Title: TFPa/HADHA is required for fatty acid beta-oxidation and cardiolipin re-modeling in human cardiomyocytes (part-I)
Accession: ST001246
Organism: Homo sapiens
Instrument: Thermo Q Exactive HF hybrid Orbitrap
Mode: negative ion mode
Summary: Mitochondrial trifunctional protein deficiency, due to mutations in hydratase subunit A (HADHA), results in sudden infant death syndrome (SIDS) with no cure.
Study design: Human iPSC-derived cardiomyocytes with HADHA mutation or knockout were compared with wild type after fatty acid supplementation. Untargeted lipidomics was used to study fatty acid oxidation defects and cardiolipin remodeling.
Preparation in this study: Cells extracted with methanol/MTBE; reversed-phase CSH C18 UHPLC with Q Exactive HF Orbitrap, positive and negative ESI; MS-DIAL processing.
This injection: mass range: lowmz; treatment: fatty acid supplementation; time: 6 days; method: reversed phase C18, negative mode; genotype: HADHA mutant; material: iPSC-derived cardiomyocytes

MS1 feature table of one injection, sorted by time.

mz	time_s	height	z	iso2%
256.0829	530	1.3e5	-	-
116.0242	531	1.8e5	-	-
577.4150	531	1.6e5	-	-
212.0173	532	8.5e5	-	-
208.3528	532	1.5e5	-	-
142.0400	533	1.8e5	-	-
123.0552	533	1.3e5	-	-
146.9648	533	5.7e5	-	-
259.1188	533	1.2e5	-	-
139.0060	533	7.3e5	-	-
116.9273	533	7.3e5	-	-
738.5036	533	5.5e5	2	-
473.2826	533	2.1e5	-	-
405.3042	533	2.1e5	-	-
339.2001	533	2.0e5	-	-
211.2288	533	1.6e5	-	-
329.1912	533	1.6e5	-	-
212.0967	533	1.5e5	-	-
759.6192	533	1.3e5	-	-
764.5799	533	1.2e5	-	-
143.0201	533	1.2e5	-	-
795.5957	536	1.6e5	-	-
282.2521	536	1.4e5	-	-
822.6150	536	1.3e5	-	-
120.0555	537	3.8e5	-	-
212.0933	537	3.0e5	-	-
212.0525	537	1.5e5	-	-
165.0400	538	8.4e5	-	-
313.0786	538	8.1e5	1	13
223.0278	538	4.5e5	-	-
241.0562	538	1.5e5	-	-
240.0589	538	1.3e5	-	-
212.1303	539	8.4e5	1	-
212.9254	539	1.4e5	-	-
212.0154	540	5.5e5	-	-
139.0059	540	4.8e5	-	-
119.9458	540	3.8e5	-	-
212.0215	541	4.5e5	-	-
122.0348	541	2.2e5	-	-
751.5116	541	1.2e5	2	-
211.2285	541	1.6e5	-	-
212.9279	541	1.6e5	-	-
130.0399	541	4.1e5	-	-
111.0188	541	1.2e5	-	-
212.0187	542	8.0e5	-	-
395.2657	543	1.7e5	-	-
212.1337	544	6.3e5	-	-
214.0798	544	5.6e5	-	-
344.9791	545	1.3e5	-	-
122.0346	546	1.8e5	-	-
795.5960	546	1.5e5	-	-
211.2288	546	2.0e5	-	-
212.9254	546	1.9e5	-	-
120.0555	547	3.7e5	-	-
383.1747	547	1.3e5	-	-
116.9273	548	7.2e5	-	-
139.0059	548	6.4e5	-	-
727.0051	548	4.2e5	-	-
114.9351	548	2.6e5	-	-
713.4958	548	2.0e5	2	-
820.6428	548	1.9e5	-	-
822.6146	548	1.4e5	1	-
253.2171	548	1.3e5	-	-
159.9746	548	9.0e5	-	-
359.1539	548	1.5e5	-	-
619.4623	548	1.4e5	-	-
339.2329	548	1.3e5	-	-
212.1306	549	7.9e5	1	-
134.8935	550	1.6e5	-	-
726.5039	550	4.5e5	1	-
739.5113	551	1.2e5	2	-
212.0155	551	6.6e5	-	-
212.9272	551	2.3e5	-	-
211.2268	551	2.2e5	-	-
143.0703	551	1.2e5	-	-
132.0556	552	2.9e5	-	-
211.2301	552	2.0e5	-	-
212.9242	552	1.8e5	-	-
212.0523	553	1.5e5	-	-
119.0239	553	2.2e5	-	-
352.9782	553	1.3e5	-	-
740.5150	553	1.2e5	-	-
339.2330	554	1.7e5	-	-
212.1001	554	1.2e5	-	-
405.3043	554	1.5e5	-	-
140.9852	554	1.2e5	-	-
212.1341	555	5.3e5	-	-
877.6649	555	1.4e5	-	-
208.3534	555	1.4e5	-	-
891.6802	555	1.2e5	-	-
135.0348	555	1.9e5	-	-
141.0001	556	4.9e5	1	-
112.9844	556	1.0e6	-	-
108.0191	556	1.2e5	-	-
313.0786	557	6.6e5	-	-
212.0160	557	6.6e5	-	-
165.0400	557	5.8e5	-	-
223.0278	557	3.7e5	-	-
240.0585	557	1.6e5	-	-
933.7281	557	1.3e5	-	-
101.9325	557	6.9e5	-	-
102.9307	557	2.4e5	-	-
820.6431	557	1.9e5	1	-
122.0348	557	1.8e5	-	-
158.9381	557	1.8e5	-	-
805.6254	557	1.7e5	1	-
877.6639	557	1.5e5	-	-
493.3597	557	1.5e5	-	-
192.9579	557	1.5e5	-	-
145.0508	557	1.4e5	-	-
577.4150	557	1.4e5	-	-
705.5543	557	1.3e5	1	-
166.9829	557	1.2e5	-	-
256.0830	557	1.2e5	-	-
212.0969	558	1.8e5	-	-
215.8971	558	1.5e5	-	-
212.0556	558	2.5e5	-	-
212.1343	559	4.8e5	-	-
212.1266	559	2.3e5	-	-
211.2265	559	1.9e5	-	-
212.9275	559	1.9e5	-	-
117.9275	559	1.2e5	-	-
116.9273	559	8.7e5	-	-
212.1300	560	7.6e5	-	-
121.9429	560	1.7e5	-	-
112.9844	561	1.0e6	-	-
116.9273	561	7.2e5	-	-
212.0934	562	2.6e5	-	-
212.9263	565	2.4e5	-	-
211.2276	565	2.2e5	-	-
116.9333	565	1.2e5	-	-
116.9273	566	8.0e5	-	-
141.0522	567	2.3e5	-	-
101.9325	567	6.9e5	-	-
212.0557	567	2.1e5	-	-
329.1913	567	1.5e5	-	-
822.6150	567	1.3e5	-	-
352.9781	567	1.2e5	-	-
215.8957	568	1.3e5	-	-
141.0002	569	5.6e5	-	-
112.9844	569	1.0e6	-	-
212.0591	569	3.4e5	-	-
143.9904	571	2.3e5	-	-
116.9197	572	2.0e5	-	-
223.0278	572	2.3e5	-	-
239.0594	573	6.9e5	-	-
313.0786	573	3.8e5	1	-
165.0400	573	3.7e5	-	-
116.9273	573	8.6e5	-	-
394.2631	573	8.1e5	-	-
156.9801	573	5.2e5	-	-
220.0197	573	2.8e5	-	-
212.0179	573	8.0e5	-	-
215.8983	573	1.5e5	-	-
212.0933	575	2.5e5	-	-
158.9382	575	1.7e5	-	-
156.9899	575	1.5e5	-	-
123.0553	575	1.2e5	-	-
111.0188	576	1.3e5	-	-
139.0059	577	4.6e5	-	-
805.6255	577	1.6e5	-	-
493.3604	577	1.2e5	-	-
101.9325	577	7.1e5	-	-
114.9351	577	2.3e5	-	-
211.2267	577	1.4e5	-	-
212.1307	578	8.2e5	1	-
102.9307	578	2.1e5	-	-
142.0192	578	6.0e5	-	-
201.0249	578	5.6e5	1	-
172.9934	578	1.3e5	-	-
116.9273	579	7.4e5	-	-
215.8957	579	1.3e5	-	-
212.0201	579	7.3e5	-	-
795.5960	579	2.1e5	-	-
212.1002	581	1.5e5	-	-
212.0591	582	3.0e5	-	-
130.0399	583	3.1e5	-	-
215.8989	583	1.6e5	-	-
116.9273	583	8.4e5	-	-
368.2474	583	5.8e5	-	-
481.3309	583	2.3e5	-	-
370.2441	583	1.9e5	-	-
208.3511	583	1.5e5	-	-
469.2661	583	1.5e5	-	-
394.2883	583	1.5e5	-	-
363.2576	583	1.5e5	-	-
241.1079	583	1.4e5	-	-
493.3600	583	1.3e5	-	-
329.1913	583	1.2e5	-	-
212.9270	584	1.9e5	-	-
211.2274	584	1.8e5	-	-
208.3535	586	1.3e5	-	-
101.9325	587	7.2e5	-	-
313.0785	587	3.7e5	1	-
508.3502	587	1.5e5	-	-
117.0446	587	1.3e5	-	-
239.0595	587	6.0e5	-	-
165.0400	587	3.2e5	-	-
223.0278	587	1.8e5	-	-
331.0002	587	1.3e5	-	-
116.9273	588	7.7e5	-	-
143.0200	588	1.6e5	-	-
212.0933	588	2.5e5	-	-
212.0591	589	3.4e5	-	-
212.0968	589	1.2e5	-	-
253.2172	590	1.4e5	-	-
473.2824	590	1.3e5	-	-
116.0242	591	1.9e5	-	-
212.0848	591	9.1e5	-	-
212.0211	591	5.9e5	-	-
493.3601	591	1.7e5	-	-
198.0588	591	1.6e5	-	-
212.1312	592	7.9e5	-	-
117.9275	592	1.5e5	-	-
208.3531	592	1.5e5	-	-
215.8965	593	1.6e5	-	-
277.0282	593	1.4e5	-	-
212.0523	593	1.3e5	-	-
212.0151	594	5.5e5	-	-
239.0954	594	1.4e5	-	-
373.0109	594	1.3e5	-	-
212.0651	594	8.8e5	-	-
139.0060	594	5.4e5	-	-
134.0461	594	1.5e5	-	-
891.6805	595	2.4e5	-	-
877.6648	595	1.2e5	-	-
141.0522	595	2.7e5	-	-
297.2437	595	1.6e5	-	-
212.9272	596	2.0e5	-	-
102.9556	596	1.9e5	-	-
129.9746	597	2.0e5	-	-
345.1378	597	1.5e5	-	-
118.9683	597	1.5e5	-	-
101.9325	598	7.3e5	-	-
139.0059	598	5.2e5	-	-
266.9631	598	1.3e5	-	-
395.2656	599	1.5e5	-	-
134.0349	599	2.1e5	-	-
141.0521	600	2.7e5	-	-
119.0239	600	2.0e5	-	-
919.7115	600	1.3e5	-	-
160.9786	600	1.3e5	-	-
211.2276	601	1.8e5	-	-
212.0590	602	3.4e5	-	-
777.5942	602	1.3e5	-	-
212.0651	603	9.1e5	-	-
116.9273	603	8.4e5	-	-
239.0594	603	6.2e5	-	-
165.0400	603	3.2e5	-	-
313.0786	603	3.2e5	-	-
223.0278	603	2.1e5	-	-
192.9578	603	1.7e5	-	-
136.0505	603	1.5e5	-	-
212.0152	603	6.4e5	-	-
101.9325	604	7.2e5	-	-
212.1321	605	8.0e5	-	-
212.0213	605	4.7e5	-	-
102.9307	605	2.5e5	-	-
878.6679	605	1.2e5	-	-
212.0179	605	8.3e5	-	-
273.9788	606	1.3e5	-	-
481.3307	607	2.8e5	-	-
211.2296	607	1.5e5	-	-
877.6649	607	1.5e5	-	-
212.9283	608	1.3e5	-	-
215.8991	608	1.5e5	-	-
212.1342	612	5.5e5	-	-
141.0521	612	3.2e5	-	-
130.0399	613	3.2e5	-	-
212.0522	613	1.6e5	-	-
148.0506	613	1.4e5	-	-
140.9850	613	1.4e5	-	-
159.9853	613	1.2e5	-	-
187.0091	614	3.4e5	-	-
333.1555	614	1.6e5	-	-
403.3068	614	1.4e5	-	-
941.7378	614	1.3e5	1	37
212.0174	614	7.8e5	-	-
212.0145	615	4.1e5	-	-
114.9350	615	2.5e5	-	-
115.9196	615	1.0e6	-	-
212.0214	615	4.6e5	-	-
465.3262	615	2.1e5	-	-
620.4646	615	1.6e5	-	-
212.1034	615	1.2e5	-	-
239.0594	615	6.4e5	-	-
139.0059	615	6.2e5	-	-
313.0786	615	4.0e5	-	-
165.0400	615	3.3e5	-	-
282.2521	615	1.9e5	-	-
345.1377	615	1.9e5	-	-
578.4177	615	1.6e5	-	-
166.9929	615	1.5e5	-	-
223.0278	616	1.9e5	-	-
212.0651	617	7.8e5	-	-
857.7417	618	1.7e5	1	-
145.0507	618	1.3e5	-	-
338.9621	618	1.2e5	-	-
352.9781	618	1.5e5	-	-
185.9105	618	1.4e5	-	-
777.5935	619	2.0e5	-	-
159.9853	619	1.5e5	-	-
831.6595	619	1.4e5	-	-
208.3537	619	1.3e5	-	-
215.8958	619	1.2e5	-	-
363.2575	620	2.1e5	-	-
211.2270	620	2.1e5	-	-
212.9267	620	1.9e5	-	-
208.3508	621	1.5e5	-	-
241.1080	621	1.5e5	-	-
256.9593	621	1.4e5	-	-
330.9637	621	1.3e5	-	-
119.9458	621	8.1e5	-	-
619.4621	621	3.3e5	-	-
109.0395	621	3.1e5	-	-
144.0267	621	2.4e5	-	-
128.0035	621	2.3e5	-	-
294.1796	621	1.6e5	-	-
269.2124	621	1.5e5	-	-
117.0077	621	1.4e5	-	-
141.0522	622	4.4e5	-	-
157.9697	622	2.1e5	-	-
277.0281	622	1.9e5	-	-
508.3765	622	1.5e5	-	-
391.1977	622	1.3e5	-	-
223.9844	622	1.2e5	-	-
239.0954	622	1.7e5	-	-
116.9333	622	1.3e5	-	-
917.7390	623	1.2e5	-	-
820.6439	623	2.2e5	1	-
212.1269	623	2.1e5	-	-
345.1375	623	1.7e5	-	-
192.9578	623	1.3e5	-	-
337.2362	624	1.7e5	-	-
369.1590	624	1.5e5	-	-
114.9351	625	2.5e5	-	-
403.3067	625	1.3e5	-	-
212.0934	626	2.1e5	-	-
185.9105	626	1.3e5	-	-
165.0400	627	2.4e5	-	-
134.0460	627	2.3e5	-	-
212.1003	627	1.3e5	-	-
212.0202	627	7.9e5	1	-
212.0523	627	1.3e5	-	-
329.1911	628	2.0e5	-	-
158.9380	628	1.5e5	-	-
118.0035	628	1.5e5	-	-
133.0508	628	1.3e5	-	-
239.0594	628	4.0e5	-	-
313.0786	628	2.5e5	-	-
146.0237	628	1.8e5	-	-
212.0590	628	3.9e5	-	-
111.0187	628	1.3e5	-	-
212.1278	629	5.5e5	-	-
220.0198	629	1.7e5	-	-
212.0863	629	8.4e5	-	-
114.9350	629	2.0e5	-	-
370.2440	630	1.4e5	-	-
155.0007	631	2.9e5	-	-
493.3595	631	2.0e5	-	-
303.2331	631	1.6e5	-	-
305.0232	631	1.5e5	-	-
620.4647	631	1.5e5	-	-
136.0505	631	1.4e5	-	-
391.4287	631	1.4e5	-	-
104.9526	631	1.2e5	-	-
335.0516	631	1.2e5	-	-
116.9273	631	7.6e5	-	-
243.9530	631	5.9e5	-	-
891.6801	631	3.3e5	1	-
934.7295	631	2.2e5	-	-
121.0395	631	2.0e5	-	-
705.5539	631	1.8e5	-	-
159.9854	631	1.4e5	-	-
212.0163	632	7.9e5	-	-
122.0348	632	1.8e5	-	-
102.9556	633	2.5e5	-	-
211.2276	633	2.3e5	-	-
212.9263	633	2.3e5	-	-
208.3534	633	1.5e5	-	-
212.1307	634	8.4e5	-	-
148.0506	634	1.5e5	-	-
116.9713	634	4.5e5	-	-
331.2675	635	6.0e5	-	-
329.1912	635	1.8e5	-	-
285.2709	635	1.6e5	-	-
473.2824	635	1.5e5	-	-
391.1508	635	1.5e5	-	-
349.2417	635	1.4e5	-	-
943.7533	635	1.4e5	1	35
469.2659	635	1.7e5	-	-
220.0198	635	1.7e5	-	-
877.6646	635	1.5e5	1	-
160.9786	635	1.2e5	-	-
253.2172	635	1.5e5	-	-
369.1592	635	1.5e5	-	-
212.1339	636	5.5e5	-	-
605.4468	636	1.4e5	-	-
481.3310	636	1.3e5	-	-
114.9351	637	1.8e5	-	-
